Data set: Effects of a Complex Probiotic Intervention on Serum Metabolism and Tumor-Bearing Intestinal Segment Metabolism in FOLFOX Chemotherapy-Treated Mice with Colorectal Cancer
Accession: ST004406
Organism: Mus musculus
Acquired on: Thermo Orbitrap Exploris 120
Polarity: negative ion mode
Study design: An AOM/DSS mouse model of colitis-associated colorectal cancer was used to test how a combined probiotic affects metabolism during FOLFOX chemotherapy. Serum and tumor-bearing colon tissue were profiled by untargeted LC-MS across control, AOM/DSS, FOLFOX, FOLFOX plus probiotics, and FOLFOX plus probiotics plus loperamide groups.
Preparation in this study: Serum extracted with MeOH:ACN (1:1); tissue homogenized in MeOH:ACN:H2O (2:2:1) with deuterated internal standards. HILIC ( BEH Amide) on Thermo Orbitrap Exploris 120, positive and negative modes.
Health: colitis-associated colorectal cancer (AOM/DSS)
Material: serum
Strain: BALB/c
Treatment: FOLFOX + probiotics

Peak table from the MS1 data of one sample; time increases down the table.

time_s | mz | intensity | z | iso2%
108 | 457.234 | 1.5e6 | 1 | -
108 | 481.234 | 1.4e6 | 1 | -
108 | 307.094 | 8.2e5 | - | -
108 | 97.040 | 8.1e5 | - | -
108 | 1101.655 | 7.7e5 | 1 | -
108 | 588.438 | 7.1e5 | 1 | -
108 | 139.037 | 6.9e5 | - | -
108 | 542.323 | 6.5e5 | - | -
108 | 521.359 | 4.2e5 | - | -
108 | 215.023 | 3.5e5 | - | -
108 | 217.061 | 3.4e5 | - | -
108 | 1128.667 | 3.2e5 | - | -
108 | 193.050 | 2.6e5 | - | -
108 | 669.444 | 2.6e5 | - | -
108 | 594.376 | 2.1e5 | - | -
108 | 95.980 | 1.9e5 | - | -
109 | 1077.655 | 1.5e6 | 1 | -
109 | 624.387 | 1.4e6 | 1 | -
109 | 115.040 | 1.2e6 | - | -
109 | 463.282 | 1.1e6 | 1 | -
109 | 626.399 | 1.1e6 | 1 | 24
109 | 960.627 | 8.4e5 | - | -
109 | 514.305 | 6.1e5 | - | -
109 | 618.287 | 6.0e5 | - | -
109 | 522.355 | 5.8e5 | - | -
109 | 119.016 | 5.5e5 | - | -
109 | 146.965 | 5.4e5 | - | -
109 | 1108.708 | 5.1e5 | - | -
109 | 459.250 | 4.9e5 | - | -
109 | 652.454 | 4.4e5 | - | -
109 | 622.370 | 4.3e5 | - | -
109 | 632.261 | 4.2e5 | - | -
109 | 519.268 | 4.0e5 | - | -
109 | 401.208 | 4.0e5 | - | -
109 | 634.262 | 3.8e5 | - | -
109 | 640.412 | 3.8e5 | 1 | -
109 | 1104.669 | 3.1e5 | - | -
109 | 277.216 | 2.3e5 | - | -
109 | 636.258 | 2.2e5 | - | -
109 | 705.515 | 2.1e5 | - | -
109 | 646.369 | 2.0e5 | - | -
109 | 158.081 | 1.8e6 | - | -
109 | 1079.668 | 1.8e6 | 1 | -
109 | 1105.737 | 1.8e6 | - | -
109 | 190.053 | 1.6e6 | - | -
109 | 1103.723 | 1.2e6 | - | -
109 | 664.378 | 1.1e6 | - | -
109 | 506.323 | 1.0e6 | - | -
109 | 112.985 | 8.1e5 | - | -
109 | 131.071 | 7.5e5 | - | -
109 | 640.333 | 6.2e5 | - | -
109 | 1075.629 | 6.0e5 | - | -
109 | 664.452 | 5.5e5 | 1 | -
109 | 151.947 | 4.9e5 | - | -
109 | 158.060 | 3.8e5 | - | -
109 | 1107.747 | 3.3e5 | - | -
109 | 662.360 | 3.1e5 | - | -
109 | 987.673 | 2.8e5 | - | -
109 | 656.307 | 2.5e5 | - | -
109 | 259.012 | 2.3e5 | - | -
109 | 516.302 | 2.1e5 | - | -
109 | 311.167 | 1.6e5 | - | -
110 | 1101.709 | 1.7e6 | - | -
110 | 544.315 | 1.4e6 | 1 | 37
110 | 538.350 | 1.3e6 | 1 | -
110 | 614.394 | 6.3e5 | 1 | 42
110 | 1048.640 | 5.4e5 | - | -
110 | 552.364 | 5.2e5 | - | -
110 | 182.012 | 4.8e5 | - | -
110 | 273.170 | 4.7e5 | - | -
110 | 636.304 | 3.2e5 | - | -
110 | 244.082 | 3.2e5 | - | -
110 | 154.036 | 3.1e5 | - | -
110 | 596.357 | 2.9e5 | - | -
110 | 600.328 | 2.8e5 | - | -
110 | 216.123 | 2.4e5 | - | -
110 | 177.040 | 2.4e5 | - | -
110 | 865.643 | 2.0e5 | - | -
110 | 863.634 | 1.8e5 | - | -
110 | 227.043 | 1.7e5 | - | -
111 | 1052.641 | 1.8e6 | - | -
111 | 638.438 | 1.6e6 | 1 | -
111 | 504.308 | 1.6e6 | 1 | -
111 | 1049.623 | 1.4e6 | - | -
111 | 156.990 | 6.8e5 | - | -
111 | 660.346 | 6.4e5 | - | -
111 | 211.108 | 5.2e5 | - | -
111 | 628.277 | 4.9e5 | - | -
111 | 612.259 | 4.2e5 | - | -
111 | 494.323 | 4.1e5 | - | -
111 | 571.334 | 4.0e5 | - | -
111 | 604.232 | 3.7e5 | - | -
111 | 325.088 | 3.7e5 | - | -
111 | 286.103 | 3.1e5 | - | -
111 | 712.332 | 3.1e5 | - | -
111 | 590.255 | 3.1e5 | - | -
111 | 844.602 | 2.6e5 | - | -
111 | 630.273 | 2.5e5 | - | -
111 | 112.051 | 1.7e5 | - | -
111 | 328.235 | 1.4e5 | - | -
111 | 598.371 | 1.1e6 | 1 | -
111 | 226.082 | 1.0e6 | - | -
111 | 151.006 | 8.4e5 | - | -
111 | 652.321 | 8.1e5 | 1 | -
111 | 1043.605 | 7.6e5 | 1 | -
111 | 612.302 | 7.6e5 | - | -
111 | 262.059 | 6.1e5 | - | -
111 | 588.258 | 5.4e5 | - | -
111 | 201.025 | 5.4e5 | - | -
111 | 636.420 | 4.6e5 | - | -
111 | 816.572 | 4.5e5 | 1 | -
111 | 959.643 | 4.2e5 | - | -
111 | 781.435 | 3.9e5 | - | -
111 | 904.564 | 3.8e5 | - | -
111 | 576.329 | 3.7e5 | - | -
111 | 321.073 | 3.4e5 | - | -
111 | 887.682 | 2.8e5 | 1 | -
111 | 614.302 | 2.4e5 | - | -
111 | 564.330 | 2.2e5 | - | -
111 | 570.337 | 2.2e5 | - | -
111 | 228.008 | 2.0e5 | - | -
111 | 115.003 | 1.6e5 | - | -
112 | 462.297 | 1.6e6 | 1 | -
112 | 1145.678 | 1.1e6 | 1 | -
112 | 995.607 | 9.0e5 | 1 | -
112 | 277.082 | 8.2e5 | - | -
112 | 155.001 | 6.7e5 | - | -
112 | 1067.607 | 6.0e5 | 1 | -
112 | 537.329 | 5.8e5 | - | -
112 | 630.375 | 5.5e5 | - | -
112 | 156.066 | 5.5e5 | - | -
112 | 179.031 | 5.0e5 | - | -
112 | 975.638 | 3.9e5 | - | -
112 | 670.369 | 3.5e5 | - | -
112 | 659.511 | 3.5e5 | - | -
112 | 172.957 | 2.8e5 | - | -
112 | 541.327 | 2.3e5 | - | -
112 | 182.031 | 2.3e5 | - | -
112 | 102.038 | 2.0e5 | - | -
113 | 610.406 | 1.9e6 | 1 | -
113 | 256.235 | 1.4e6 | - | -
113 | 1125.652 | 1.2e6 | 1 | 77
113 | 708.347 | 1.1e6 | 1 | -
113 | 1193.673 | 1.0e6 | 1 | -
113 | 572.348 | 9.7e5 | - | -
113 | 552.329 | 7.9e5 | - | -
113 | 724.322 | 4.6e5 | - | -
113 | 522.261 | 3.4e5 | - | -
113 | 450.298 | 3.2e5 | - | -
113 | 497.248 | 2.1e5 | - | -
113 | 88.040 | 2.1e5 | - | -
113 | 656.355 | 2.1e5 | - | -
113 | 197.092 | 1.9e5 | - | -
113 | 221.066 | 1.8e5 | - | -
113 | 218.005 | 1.6e5 | - | -
113 | 137.010 | 1.4e5 | - | -
113 | 605.321 | 1.5e6 | 1 | -
113 | 1079.720 | 1.1e6 | - | -
113 | 98.024 | 1.0e6 | - | -
113 | 1169.680 | 8.8e5 | - | -
113 | 103.035 | 7.1e5 | - | -
113 | 1098.684 | 6.4e5 | - | -
113 | 1023.638 | 5.3e5 | - | -
113 | 80.965 | 5.1e5 | - | -
113 | 777.572 | 4.2e5 | - | -
113 | 609.328 | 4.1e5 | - | -
113 | 214.107 | 3.9e5 | - | -
113 | 183.015 | 3.0e5 | - | -
113 | 116.071 | 1.5e5 | - | -
114 | 664.378 | 1.7e6 | 1 | -
114 | 606.375 | 1.5e6 | 1 | -
114 | 869.551 | 1.4e6 | 1 | -
114 | 528.307 | 1.2e6 | 1 | -
114 | 437.265 | 1.2e6 | - | -
114 | 1101.657 | 9.4e5 | - | -
114 | 680.352 | 8.9e5 | - | -
114 | 1147.691 | 8.4e5 | 1 | -
114 | 612.386 | 6.8e5 | - | -
114 | 248.092 | 4.4e5 | - | -
114 | 520.245 | 3.5e5 | - | -
114 | 106.041 | 3.3e5 | - | -
115 | 565.361 | 1.1e6 | - | -
115 | 122.860 | 6.1e5 | - | -
115 | 145.595 | 5.7e5 | - | -
115 | 1124.688 | 4.9e5 | - | -
115 | 610.371 | 4.4e5 | - | -
115 | 897.543 | 1.8e6 | - | -
115 | 583.331 | 1.6e6 | - | -
115 | 101.172 | 1.2e6 | - | -
115 | 967.549 | 6.8e5 | - | -
115 | 499.246 | 4.0e5 | - | -
115 | 517.255 | 3.7e5 | - | -
115 | 219.175 | 3.6e5 | - | -
115 | 205.028 | 3.2e5 | - | -
116 | 221.389 | 2.0e6 | - | -
116 | 98.729 | 1.9e6 | - | -
116 | 280.235 | 9.6e5 | - | -
116 | 672.371 | 8.9e5 | - | -
116 | 253.216 | 6.5e5 | - | -
116 | 109.040 | 2.8e5 | - | -
117 | 506.323 | 1.6e6 | 1 | -
117 | 97.946 | 1.6e6 | - | -
117 | 600.327 | 1.0e6 | - | -
117 | 108.020 | 4.8e5 | - | -
117 | 281.238 | 4.0e5 | - | -
117 | 1097.674 | 2.0e6 | 1 | -
117 | 670.356 | 1.8e6 | - | -
117 | 152.023 | 1.5e6 | - | -
117 | 1047.638 | 1.4e6 | - | -
117 | 806.494 | 1.0e6 | - | -
117 | 544.315 | 7.0e5 | - | -
117 | 808.506 | 4.8e5 | - | -
118 | 1043.605 | 1.4e6 | - | -
118 | 1063.689 | 1.4e6 | - | -
118 | 576.330 | 1.2e6 | 1 | -
118 | 830.495 | 6.4e5 | - | -
118 | 119.298 | 5.1e5 | - | -
118 | 136.891 | 4.6e5 | - | -
118 | 321.072 | 4.0e5 | - | -
118 | 131.034 | 3.4e5 | - | -
118 | 119.409 | 3.0e5 | - | -
119 | 792.356 | 1.5e6 | 1 | -
119 | 555.393 | 1.2e6 | - | -
119 | 95.839 | 1.0e6 | - | -
119 | 138.587 | 9.3e5 | - | -
119 | 179.032 | 5.4e5 | - | -
119 | 528.286 | 4.2e5 | - | -
119 | 811.527 | 3.8e5 | - | -
119 | 304.235 | 3.0e5 | - | -
119 | 116.631 | 1.9e6 | - | -
119 | 831.500 | 1.9e6 | 1 | -
119 | 768.356 | 1.4e6 | - | -
119 | 522.261 | 1.3e6 | - | -
119 | 84.712 | 1.3e6 | - | -
119 | 555.292 | 1.0e6 | - | -
119 | 116.743 | 9.9e5 | - | -
119 | 327.231 | 6.2e5 | - | -
119 | 84.823 | 4.5e5 | - | -
119 | 503.293 | 4.3e5 | - | -
119 | 116.854 | 3.4e5 | - | -
119 | 138.838 | 2.9e5 | - | -
119 | 158.082 | 2.6e5 | - | -
119 | 331.071 | 2.5e5 | - | -
119 | 116.928 | 2.2e5 | - | -
120 | 119.034 | 1.4e6 | - | -
120 | 409.234 | 1.2e6 | 1 | -
120 | 1047.657 | 9.0e5 | - | -
120 | 630.325 | 7.1e5 | - | -
120 | 568.393 | 5.7e5 | - | -
120 | 904.564 | 5.3e5 | - | -
120 | 123.902 | 3.5e5 | - | -
120 | 999.636 | 3.2e5 | 1 | -
120 | 435.249 | 2.9e5 | - | -
120 | 211.108 | 2.7e5 | - | -
121 | 117.055 | 1.5e6 | - | -
121 | 566.381 | 1.5e6 | 1 | -
121 | 746.370 | 1.1e6 | - | -
121 | 498.260 | 9.2e5 | - | -
121 | 394.103 | 7.8e5 | - | -
121 | 284.266 | 7.7e5 | - | -
121 | 135.031 | 6.0e5 | - | -
121 | 760.389 | 4.0e5 | - | -
121 | 87.045 | 3.9e5 | - | -
121 | 245.092 | 2.7e5 | - | -
121 | 155.001 | 2.5e5 | - | -
121 | 151.948 | 2.1e5 | - | -
121 | 256.093 | 1.9e5 | - | -
121 | 466.292 | 1.9e6 | 1 | -
121 | 825.399 | 1.6e6 | 1 | 11
121 | 151.061 | 1.2e6 | - | -
121 | 325.087 | 7.1e5 | - | -
121 | 628.308 | 6.5e5 | - | -
121 | 461.247 | 5.1e5 | 2 | -
121 | 1066.459 | 3.9e5 | - | -
121 | 816.572 | 2.9e5 | - | -
121 | 417.321 | 1.7e5 | - | -
122 | 947.606 | 2.0e6 | 1 | -
122 | 249.078 | 1.9e6 | - | -
122 | 526.312 | 1.3e6 | 1 | -
122 | 379.086 | 1.1e6 | - | -
122 | 929.559 | 1.1e6 | - | -
122 | 571.129 | 7.6e5 | - | -
122 | 604.309 | 7.3e5 | - | -
122 | 395.060 | 6.5e5 | - | -
122 | 617.272 | 5.0e5 | - | -
122 | 582.341 | 4.9e5 | 1 | -
122 | 248.081 | 4.2e5 | - | -
122 | 696.369 | 4.2e5 | 1 | -
122 | 712.339 | 4.0e5 | - | -
122 | 474.261 | 3.8e5 | 1 | -
122 | 598.147 | 3.7e5 | - | -
122 | 742.339 | 3.6e5 | - | -
122 | 803.233 | 2.4e5 | - | -
122 | 223.039 | 2.0e5 | - | -
122 | 247.062 | 1.9e5 | - | -
122 | 226.995 | 1.8e5 | - | -
122 | 257.238 | 1.2e5 | - | -
123 | 905.560 | 1.2e6 | 1 | -
123 | 466.328 | 1.1e6 | 1 | -
123 | 115.020 | 1.1e6 | - | -
123 | 537.254 | 9.1e5 | - | -
123 | 564.290 | 6.6e5 | - | -
123 | 365.089 | 6.3e5 | - | -
123 | 283.067 | 6.0e5 | - | -
123 | 325.031 | 5.6e5 | - | -
123 | 988.437 | 5.6e5 | - | -
123 | 510.235 | 5.3e5 | - | -
123 | 352.050 | 5.0e5 | - | -
123 | 848.596 | 1.6e5 | - | -
123 | 610.371 | 9.8e5 | 1 | -
123 | 270.974 | 5.4e5 | - | -
123 | 462.255 | 3.9e5 | - | -
123 | 288.985 | 2.7e5 | - | -
123 | 341.004 | 2.6e5 | - | -
123 | 174.001 | 2.4e5 | - | -
123 | 327.028 | 1.8e5 | - | -
123 | 252.979 | 1.8e5 | - | -
124 | 217.011 | 2.0e6 | 1 | 12
124 | 923.501 | 1.8e6 | 1 | -
124 | 925.515 | 1.2e6 | - | -
124 | 901.541 | 9.5e5 | 1 | -
124 | 71.013 | 9.2e5 | - | -
124 | 179.055 | 7.8e5 | - | -
124 | 791.589 | 6.8e5 | 1 | -
124 | 656.354 | 4.3e5 | 1 | -
124 | 146.982 | 3.7e5 | - | -
124 | 368.023 | 3.4e5 | - | -
124 | 632.354 | 3.2e5 | - | -
124 | 313.118 | 2.5e5 | - | -
124 | 461.077 | 2.2e5 | - | -
124 | 894.582 | 1.7e5 | - | -
124 | 922.613 | 1.3e5 | - | -
125 | 197.807 | 1.6e6 | - | -
125 | 115.020 | 1.3e6 | - | -
125 | 195.810 | 1.0e6 | - | -
125 | 199.804 | 7.2e5 | - | -
125 | 291.056 | 7.0e5 | - | -
125 | 190.051 | 6.6e5 | - | -
125 | 672.350 | 5.0e5 | - | -
125 | 114.024 | 3.9e5 | - | -
125 | 846.583 | 3.7e5 | 1 | -
125 | 874.614 | 2.6e5 | - | -
125 | 925.747 | 1.9e5 | - | -
125 | 189.054 | 1.5e5 | - | -
125 | 255.821 | 1.4e5 | - | -
125 | 419.046 | 1.3e5 | - | -
125 | 144.066 | 1.6e6 | - | -
125 | 438.297 | 8.2e5 | - | -
125 | 397.072 | 2.5e5 | - | -
125 | 172.018 | 2.3e5 | - | -
125 | 263.058 | 2.2e5 | - | -
125 | 279.998 | 1.6e5 | - | -
125 | 615.276 | 1.4e5 | - | -
125 | 287.988 | 1.1e5 | - | -
126 | 377.195 | 1.3e6 | 1 | -
126 | 648.350 | 2.3e5 | - | -
126 | 269.248 | 2.3e5 | - | -
127 | 618.339 | 2.2e5 | - | -
127 | 602.345 | 1.1e5 | - | -
127 | 540.271 | 7.4e5 | 1 | -
127 | 171.027 | 6.6e5 | - | -
127 | 295.129 | 3.0e5 | - | -
127 | 864.573 | 2.6e5 | 1 | -
127 | 187.001 | 2.2e5 | - | -
127 | 417.321 | 1.3e5 | - | -
127 | 683.099 | 1.2e5 | - | -
127 | 840.573 | 1.1e5 | - | -
127 | 256.093 | 7.4e4 | - | -
127 | 220.178 | 7.0e4 | - | -
127 | 300.066 | 6.8e4 | - | -
127 | 881.515 | 6.5e4 | - | -
127 | 198.907 | 5.2e4 | - | -
128 | 249.078 | 6.9e5 | - | -
128 | 628.381 | 4.8e5 | - | -
128 | 142.050 | 4.2e5 | - | -
128 | 816.573 | 3.1e5 | 1 | -
128 | 119.946 | 2.5e5 | - | -
128 | 844.604 | 2.2e5 | - | -
128 | 818.587 | 1.7e5 | - | -
128 | 158.060 | 1.6e5 | - | -
128 | 868.605 | 1.4e5 | - | -
128 | 133.031 | 1.2e5 | - | -
128 | 117.019 | 1.2e5 | - | -
128 | 892.604 | 1.1e5 | - | -
128 | 97.040 | 1.1e5 | - | -
128 | 129.019 | 1.1e5 | - | -
128 | 574.327 | 9.8e4 | - | -
128 | 267.232 | 9.6e4 | - | -
128 | 269.978 | 9.0e4 | - | -
128 | 148.979 | 8.0e4 | - | -
128 | 764.554 | 6.5e4 | - | -
128 | 92.927 | 6.0e4 | - | -
128 | 138.019 | 5.8e4 | - | -
128 | 205.159 | 5.3e4 | - | -
129 | 598.370 | 1.5e6 | 1 | 7
129 | 151.061 | 4.1e5 | - | -
129 | 162.939 | 1.4e5 | - | -
129 | 601.346 | 1.4e5 | - | -
129 | 626.343 | 1.0e5 | - | -
129 | 153.992 | 5.3e4 | - | -
